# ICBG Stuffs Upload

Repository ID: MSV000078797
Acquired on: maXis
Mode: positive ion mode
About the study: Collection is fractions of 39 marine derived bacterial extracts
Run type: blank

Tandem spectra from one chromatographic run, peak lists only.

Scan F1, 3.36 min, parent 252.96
78.86 209
130.92 197
139.54 217
140.27 291
155.92 233
168.92 352
180.63 217
183.92 254
188.89 221
191.94 213
198.93 999
199.92 270
203.91 197
209.98 254
216.94 561
217.94 209
218.93 213
234.86 197
234.95 712
235.95 381
236.94 303
252.95 381

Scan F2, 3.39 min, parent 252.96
77.18 235
102.07 216
132.90 206
133.91 206
134.94 220
145.81 310
156.97 249
171.42 206
183.91 225
190.42 230
194.91 216
198.93 689
198.96 310
208.93 211
212.91 230
216.94 642
221.95 235
234.95 999
234.98 431
235.96 399
236.95 563
252.96 286

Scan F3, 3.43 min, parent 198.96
96.33 251
109.07 256
116.93 285
118.96 236
120.95 642
121.95 261
122.94 362
133.50 241
134.94 391
138.96 999
140.96 338
153.09 246
153.98 241
156.96 835
156.98 574
157.97 743
158.97 999
159.28 241
159.96 362
174.98 922
176.98 555
192.99 270

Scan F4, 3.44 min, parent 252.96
91.00 205
120.96 217
127.42 217
130.93 201
136.95 196
138.96 188
155.97 217
158.93 213
163.90 234
164.05 201
168.92 184
198.93 548
198.97 247
199.92 205
200.91 188
208.92 209
216.94 339
222.66 196
229.93 201
232.93 242
234.95 999
235.95 368

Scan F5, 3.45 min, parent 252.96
57.01 206
62.55 197
84.26 269
96.32 218
106.64 201
113.01 197
117.63 227
138.97 189
141.04 180
152.95 180
165.92 285
180.92 189
183.92 193
198.92 432
199.92 222
200.94 231
216.94 819
233.91 193
234.95 999
235.94 218
236.96 252
252.94 756

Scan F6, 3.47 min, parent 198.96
59.84 309
67.28 280
104.35 297
115.00 285
116.94 333
121.96 333
122.95 630
134.96 262
138.95 731
139.62 220
140.96 529
150.95 226
153.96 268
156.97 452
158.97 529
164.98 226
174.46 297
174.97 999
175.97 244
176.98 505
177.98 380
194.99 321

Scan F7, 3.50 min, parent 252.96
46.91 209
75.02 225
138.97 311
148.92 188
165.48 229
165.91 205
167.92 192
180.92 184
181.92 192
182.13 217
193.94 213
198.93 459
200.94 393
202.44 221
216.94 761
217.94 221
225.58 229
234.95 999
235.95 262
235.98 188
239.94 266
252.95 540

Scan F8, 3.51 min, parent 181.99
70.59 359
88.41 253
88.95 335
95.98 229
97.96 876
101.94 264
106.96 282
107.97 347
115.97 353
116.47 276
118.97 241
124.97 999
128.93 259
133.98 294
134.94 558
141.94 235
142.98 917
146.96 235
152.96 329
154.96 259
156.98 270
163.96 270

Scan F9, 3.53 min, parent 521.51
152.95 506
229.95 571
246.46 818
255.47 506
283.59 493
311.36 584
320.47 558
321.21 597
322.82 584
330.46 532
339.48 493
341.84 584
344.84 519
369.85 649
395.51 688
404.99 610
415.37 480
431.95 714
453.94 999
471.81 726
473.94 584
475.94 597

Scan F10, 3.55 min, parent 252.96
83.22 166
96.93 156
108.18 176
113.75 143
154.25 156
162.13 156
165.90 182
180.92 394
185.91 189
186.39 211
198.92 518
199.92 228
200.94 176
208.93 250
216.93 250
217.93 260
222.93 228
230.93 182
234.95 999
235.94 335
236.96 254
252.95 339

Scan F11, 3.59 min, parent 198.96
82.62 252
91.09 368
113.52 340
116.93 483
120.95 702
122.95 373
126.01 269
132.91 263
134.94 291
138.95 565
140.96 774
148.99 258
152.95 565
156.97 692
157.00 307
158.97 999
161.96 340
168.96 406
174.98 637
175.97 478
176.97 626
177.00 313

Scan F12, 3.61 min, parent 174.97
49.78 235
77.36 272
88.96 262
91.32 240
106.97 283
116.95 267
120.95 491
124.97 267
125.97 272
126.02 305
128.96 256
133.97 305
134.48 294
134.95 278
135.73 246
138.95 999
139.95 369
139.97 305
156.97 310
158.97 235
168.93 235
174.97 470

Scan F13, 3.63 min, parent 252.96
49.08 151
77.85 139
101.05 154
112.90 134
116.94 163
142.02 142
148.95 139
158.93 154
173.04 160
183.96 160
186.95 151
194.91 142
198.89 136
198.92 450
203.91 145
208.92 154
216.94 404
221.94 174
234.95 999
234.98 154
235.94 235
248.94 145

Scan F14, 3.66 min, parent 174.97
50.91 290
88.95 354
90.33 349
101.07 372
111.07 261
115.97 308
116.93 383
116.96 372
120.60 250
120.92 250
120.95 267
124.97 302
127.94 349
133.98 540
138.95 401
142.98 616
143.98 290
149.55 273
150.96 285
156.96 999
173.00 302
174.97 825

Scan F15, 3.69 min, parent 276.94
56.42 267
64.68 278
68.54 227
70.74 221
96.99 267
116.93 641
124.98 267
169.91 233
171.02 267
176.89 255
180.92 244
186.92 227
192.92 250
198.93 687
205.12 278
216.94 641
217.94 278
230.92 250
233.91 250
234.95 999
235.95 681
241.92 267

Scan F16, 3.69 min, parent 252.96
60.53 216
88.85 226
97.00 206
133.91 201
139.96 236
147.01 216
149.90 221
154.49 266
158.93 201
165.93 271
180.92 226
198.93 678
200.92 226
209.43 271
215.44 346
216.94 683
218.92 301
218.95 231
234.95 999
236.94 211
236.98 266
252.95 537

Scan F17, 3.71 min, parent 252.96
68.22 180
113.00 218
137.00 214
138.63 214
146.98 229
193.44 184
198.89 210
198.92 999
200.92 184
201.95 207
202.44 184
203.91 192
208.93 195
213.92 203
216.94 601
218.18 184
223.92 248
231.93 188
234.95 582
235.94 184
248.94 184
252.96 312

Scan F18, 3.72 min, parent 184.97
65.88 271
82.19 339
88.95 339
98.46 327
115.97 519
116.47 271
117.96 277
118.43 367
124.98 288
128.43 277
128.99 293
133.98 999
134.94 310
134.98 525
136.95 265
137.59 322
142.98 463
145.94 271
154.97 310
163.96 384
170.96 293
172.97 356

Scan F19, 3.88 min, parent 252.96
46.63 247
54.77 247
96.93 231
120.95 236
128.98 236
133.83 236
135.33 274
151.69 311
159.08 301
163.71 328
167.91 306
182.91 344
185.92 285
191.93 247
195.42 258
198.92 360
208.93 247
216.94 870
221.93 548
231.42 258
234.95 999
236.95 532

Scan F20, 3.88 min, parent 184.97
71.35 476
88.96 420
97.95 560
97.96 383
101.95 458
106.96 924
115.97 999
119.43 383
120.95 607
124.97 924
133.98 504
134.94 878
134.97 439
137.49 458
138.96 439
142.98 467
144.98 560
152.02 476
152.94 486
154.94 448
173.97 383
178.92 383

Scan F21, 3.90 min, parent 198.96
50.65 236
71.82 277
86.01 219
116.00 236
122.95 629
134.96 232
138.96 562
139.01 214
139.97 245
140.96 714
142.99 250
156.97 776
157.06 241
158.97 687
160.97 241
166.00 232
170.96 232
171.95 227
174.98 999
175.97 245
176.98 892
177.01 223

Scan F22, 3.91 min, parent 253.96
45.35 329
104.96 398
119.43 341
137.95 297
140.92 322
142.03 310
168.68 360
175.49 303
180.92 303
191.94 341
198.93 847
199.93 303
200.93 316
212.93 373
212.96 341
216.94 999
221.93 329
230.93 379
234.95 740
235.96 316
236.94 512
236.98 449

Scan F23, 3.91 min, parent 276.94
90.00 198
96.02 213
96.28 239
97.96 229
115.39 198
134.95 354
149.92 208
152.95 250
166.97 250
179.99 239
180.91 219
193.89 239
194.91 219
198.93 213
199.92 219
201.91 245
202.10 198
212.92 255
216.94 453
223.11 213
234.95 999
273.15 239

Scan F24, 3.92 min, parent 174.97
51.75 330
59.24 251
72.68 172
77.99 288
98.82 200
98.97 181
99.92 190
116.97 186
120.94 190
120.96 223
123.86 200
124.98 274
128.94 265
134.95 251
138.95 181
139.95 228
140.96 246
152.95 214
156.96 349
157.98 246
158.97 186
174.98 999

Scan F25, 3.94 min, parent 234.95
64.69 358
89.96 358
116.93 425
123.94 533
127.77 350
127.97 333
143.94 466
156.44 433
160.43 358
168.92 425
171.03 358
179.98 375
180.92 641
189.07 350
198.93 999
198.96 458
199.40 450
208.93 383
213.93 366
214.95 491
216.94 774
234.95 475

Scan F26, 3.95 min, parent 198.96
50.72 200
72.08 195
86.57 191
96.94 227
98.87 286
99.02 227
120.95 223
121.95 254
121.97 227
124.48 277
124.98 195
133.92 200
134.94 200
138.95 999
147.00 195
148.95 195
152.95 227
156.96 431
158.97 795
165.96 236
174.98 422
176.98 368

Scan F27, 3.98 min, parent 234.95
53.46 531
78.77 583
93.41 437
116.48 572
134.97 458
161.79 427
173.44 468
173.95 624
178.92 468
180.96 510
181.68 458
182.91 489
193.09 458
198.93 916
203.00 489
209.94 489
212.92 458
214.92 583
216.94 697
222.95 520
223.44 603
234.95 999

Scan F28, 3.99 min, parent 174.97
60.02 197
60.96 175
88.49 215
97.95 269
97.99 242
115.97 215
116.93 206
118.93 251
120.90 206
120.95 184
124.97 273
138.95 999
140.95 215
142.98 260
152.95 170
154.95 188
155.96 264
156.96 538
157.96 211
158.98 206
163.96 278
174.97 667

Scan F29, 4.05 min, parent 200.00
74.20 338
90.80 392
100.94 323
103.51 522
116.98 353
120.95 684
126.07 338
130.96 407
133.04 377
137.00 369
138.95 983
140.96 999
156.96 615
158.97 968
163.91 384
174.98 945
174.99 692
175.98 323
176.98 453
180.96 330
194.99 323
197.97 476

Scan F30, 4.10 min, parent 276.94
71.96 300
101.14 283
114.95 211
118.32 283
134.94 205
139.74 205
152.95 261
180.94 244
180.97 266
194.91 211
198.93 977
216.94 250
222.94 266
231.01 328
232.73 272
234.95 999
235.95 233
236.95 216
239.91 278
243.22 278
251.01 200
253.05 228

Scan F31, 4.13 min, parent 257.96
94.01 242
103.44 320
104.95 229
120.96 287
133.99 385
134.95 366
136.96 307
158.92 235
172.91 320
182.91 372
186.46 287
198.00 327
198.92 999
201.95 320
216.93 353
217.92 313
228.92 300
234.92 287
234.95 744
236.86 300
236.95 242
237.95 261

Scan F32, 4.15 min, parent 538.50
95.01 504
123.46 371
268.92 424
285.06 469
312.45 716
321.46 415
321.92 840
328.90 407
330.47 513
339.50 539
350.88 415
368.49 442
370.36 539
376.48 407
386.48 486
395.49 999
396.86 539
404.50 495
413.95 407
450.65 433
451.49 460
500.79 415

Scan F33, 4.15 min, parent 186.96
98.46 528
100.99 384
102.01 490
115.97 461
118.06 154
120.44 558
120.58 394
122.96 298
125.47 327
133.98 519
134.47 999
134.94 663
138.97 644
139.94 231
140.96 394
142.99 480
156.97 413
163.96 519
175.97 432
177.02 375

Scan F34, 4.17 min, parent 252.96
58.98 408
87.87 320
90.20 285
128.95 306
141.68 313
161.98 333
180.92 449
187.44 292
196.92 299
198.89 367
198.93 999
205.96 292
208.93 333
216.93 408
222.42 421
222.93 320
229.58 469
229.91 326
230.92 360
234.95 938
240.43 326
252.95 482

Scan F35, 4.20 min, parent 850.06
70.56 218
377.04 253
543.97 184
566.81 276
631.17 161
657.37 253
669.70 276
670.68 149
676.02 201
705.16 155
719.95 166
726.03 379
746.69 178
750.63 155
752.62 184
775.68 270
807.99 999
808.06 201
808.68 166
809.02 172
809.08 184
834.90 166

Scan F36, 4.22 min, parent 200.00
56.80 262
75.99 290
79.15 390
99.00 333
100.95 290
114.95 290
120.95 730
122.95 553
129.31 340
138.96 772
139.95 312
140.96 999
144.92 404
156.96 503
157.97 326
158.97 623
174.98 694
175.97 489
176.98 772
178.92 269
182.96 468
184.95 354

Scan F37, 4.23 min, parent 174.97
65.58 291
85.93 339
98.98 291
108.09 315
116.99 351
120.95 280
124.01 291
124.97 696
125.03 309
133.98 850
134.94 309
135.98 315
138.95 500
139.89 256
143.95 297
152.95 380
156.96 999
157.00 297
157.96 446
157.98 262
172.97 327
174.97 440

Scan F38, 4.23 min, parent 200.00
78.74 255
84.32 271
87.23 266
89.31 239
97.99 266
112.95 402
116.93 288
116.97 217
117.68 342
120.95 510
122.95 217
138.74 250
138.96 489
153.95 293
156.97 999
158.97 277
168.96 228
170.97 266
174.97 331
175.97 299
176.98 271
194.99 223

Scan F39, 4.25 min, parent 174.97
58.33 400
97.96 441
117.98 338
120.74 338
120.95 296
122.95 303
124.97 351
125.99 372
134.94 303
138.95 999
138.98 269
139.53 269
140.96 434
146.96 338
148.95 407
156.96 689
157.97 276
158.97 269
158.98 338
164.93 317
173.02 296
174.97 896

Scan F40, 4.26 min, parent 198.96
61.06 250
80.67 293
97.99 300
120.95 262
120.98 281
138.96 943
140.96 281
147.00 269
148.93 337
154.01 393
156.97 893
157.00 287
157.96 287
158.97 518
173.01 319
174.00 293
174.87 281
174.98 999
176.98 456
194.01 262
194.90 250
194.99 281

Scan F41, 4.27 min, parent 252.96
98.98 183
109.10 164
132.96 164
149.92 153
152.91 153
161.45 179
164.97 153
166.76 205
182.92 235
193.89 194
198.92 317
208.93 328
211.90 261
212.45 171
216.95 186
218.92 160
218.94 168
221.55 201
234.95 999
235.97 224
236.95 205
252.95 377

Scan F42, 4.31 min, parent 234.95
48.89 298
65.63 275
97.99 253
135.05 208
152.95 253
153.27 275
167.92 213
168.92 286
175.02 208
181.92 247
183.94 264
185.11 230
187.95 331
197.01 213
198.91 225
199.93 348
200.93 298
208.91 258
212.91 331
216.94 354
218.93 208
234.94 999

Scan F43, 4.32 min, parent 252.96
68.35 143
71.64 160
72.47 150
96.94 163
105.90 146
122.16 176
136.48 176
138.86 150
138.96 153
176.89 137
180.62 146
192.90 140
193.92 146
198.93 859
200.91 185
203.94 140
208.92 208
216.94 260
217.95 163
218.94 185
234.95 999
252.96 358

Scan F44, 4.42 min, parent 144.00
88.97 515
102.47 454
106.96 515
120.94 363
124.97 182
133.98 999

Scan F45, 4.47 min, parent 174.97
56.13 293
63.78 300
88.95 307
90.11 503
99.69 321
104.05 314
118.81 286
118.94 342
124.97 713
125.98 433
133.98 293
135.00 356
136.93 342
138.95 538
139.95 300
140.96 293
152.95 328
156.96 824
157.96 293
158.97 300
173.47 419
174.97 999

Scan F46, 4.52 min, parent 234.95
54.75 460
61.72 367
138.96 343
142.00 343
143.06 343
154.37 359
160.96 382
167.92 297
173.94 320
178.93 406
180.92 757
198.94 343
200.92 297
200.95 328
208.93 265
213.56 258
214.91 437
216.96 343
217.95 250
218.93 304
222.86 328
234.95 999

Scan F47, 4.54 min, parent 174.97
88.95 324
95.87 221
97.45 216
98.46 250
98.97 238
100.39 272
116.97 238
120.95 551
122.94 250
122.96 216
124.97 329
125.02 307
134.47 221
134.95 250
138.95 999
148.94 272
151.12 295
156.96 670
157.96 301
159.00 272
164.97 295
174.97 477

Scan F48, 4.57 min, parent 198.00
59.73 205
69.37 307
92.31 234
103.72 273
107.93 253
120.95 434
128.99 297
129.03 224
134.95 210
136.95 229
137.91 292
137.96 234
138.95 999
140.43 249
140.96 346
147.98 229
150.96 258
156.97 731
158.97 283
159.97 234
174.98 862
176.98 205

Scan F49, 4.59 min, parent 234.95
108.48 405
116.97 567
126.08 459
132.90 369
135.81 603
137.00 414
138.00 468
150.97 549
155.92 432
158.90 459
167.91 342
168.94 387
173.97 360
174.44 576
174.98 450
180.41 378
191.94 360
198.93 387
200.20 405
216.94 405
227.13 396
234.95 999

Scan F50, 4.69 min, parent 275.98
45.34 255
93.39 280
140.92 261
144.72 363
151.07 363
152.96 369
158.92 267
180.95 286
181.96 267
184.05 280
198.93 821
208.92 274
215.89 318
216.94 274
217.95 280
222.93 356
231.94 299
234.95 999
236.71 331
236.96 261
242.42 363
248.93 344

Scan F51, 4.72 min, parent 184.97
82.55 290
89.45 329
97.96 374
97.99 322
106.96 297
115.97 999
116.97 329
119.96 245
120.95 297
124.98 586
133.98 348
134.94 251
138.95 290
142.98 367
145.95 432
148.94 354
148.97 264
156.96 309
156.98 316
161.92 251
163.96 264
174.98 245

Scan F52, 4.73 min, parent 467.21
62.53 175
106.39 202
130.09 213
205.29 202
227.41 191
263.09 197
291.89 266
295.12 999
296.12 218
320.86 239
321.88 239
322.89 207
338.13 383
339.14 393
354.88 229
357.94 340
360.82 186
375.12 170
381.82 255
389.85 223
428.85 175
443.17 197

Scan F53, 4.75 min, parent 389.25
49.25 242
51.50 289
115.47 289
142.95 304
165.35 468
187.72 492
204.91 312
224.93 328
230.93 312
244.91 281
269.23 359
282.89 343
299.90 312
305.33 250
313.20 304
314.84 406
320.87 304
321.20 258
328.88 258
336.10 281
350.80 328
389.25 999

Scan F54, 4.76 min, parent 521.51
106.16 821
154.99 758
170.97 758
198.14 709
213.09 886
249.92 790
250.91 709
292.46 693
299.92 644
300.09 741
302.45 644
312.46 709
321.21 886
348.46 660
350.98 919
358.47 999
381.84 774
398.85 870
407.82 741
427.66 790
437.32 741
519.29 741

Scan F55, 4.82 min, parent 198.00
82.29 209
82.84 177
87.96 209
94.11 270
116.98 279
117.63 172
120.96 576
122.95 418
129.60 223
130.08 251
138.95 414
139.95 190
140.96 688
145.12 209
156.96 999
157.99 186
158.97 358
161.54 205
161.96 223
169.07 205
174.97 892
176.98 172

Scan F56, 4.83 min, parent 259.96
64.15 190
142.32 200
179.07 224
180.92 224
180.96 180
182.91 224
186.43 229
198.92 200
199.93 205
200.81 180
216.94 653
218.94 288
222.94 224
230.93 273
234.94 999
234.96 302
236.95 229
236.99 234
237.94 190
238.94 249
250.86 263
252.94 200

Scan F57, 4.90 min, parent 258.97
53.69 282
108.66 349
152.97 255
154.99 288
160.98 295
174.99 302
176.93 422
182.92 315
194.93 288
196.91 322
198.92 382
200.92 268
200.94 382
216.93 268
218.93 315
226.72 396
232.45 329
232.96 288
234.94 999
235.94 275
236.95 429
254.96 261

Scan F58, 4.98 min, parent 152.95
85.85 51
94.07 285
111.01 500
116.93 418
129.91 449
134.94 999
135.40 102
135.94 438
150.72 224
151.02 489
152.95 459

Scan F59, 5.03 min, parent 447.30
124.02 272
204.92 242
206.07 260
300.87 225
314.84 171
320.56 266
348.86 296
350.86 53
363.57 89
375.86 171
405.10 112
445.69 118
447.23 148
447.29 999
447.35 195

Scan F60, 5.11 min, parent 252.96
61.73 340
88.70 320
94.27 417
121.99 446
132.17 320
145.96 650
150.21 320
161.37 330
177.92 456
180.93 437
183.91 359
198.93 824
198.95 630
201.93 427
208.91 330
208.94 485
216.94 999
231.92 524
232.93 398
234.95 727
252.90 369
252.95 805

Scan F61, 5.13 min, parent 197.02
101.18 223
116.94 139
120.95 158
121.11 139
121.94 228
122.96 193
125.22 124
132.08 193
134.94 208
137.92 168
138.95 999
139.96 218
152.01 143
152.95 193
155.88 168
156.97 435
157.02 114
158.98 371
166.95 139
174.98 168
176.98 292
188.98 208

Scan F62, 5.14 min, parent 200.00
82.11 254
99.29 188
103.94 254
104.94 248
117.75 210
120.93 342
120.96 337
122.95 491
134.41 298
134.94 221
138.96 304
140.96 558
152.95 270
156.97 276
157.00 287
157.97 171
158.97 662
161.97 210
162.92 204
174.97 999
177.99 232
196.91 171

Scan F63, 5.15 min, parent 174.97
55.74 110
96.45 185
97.96 210
117.21 205
120.97 245
125.00 270
133.01 135
135.94 160
138.95 999
138.96 425
139.44 185
139.95 215
140.94 240
143.99 205
146.97 290
148.95 240
155.13 175
155.99 205
156.96 684
157.96 160
158.96 195
174.97 719
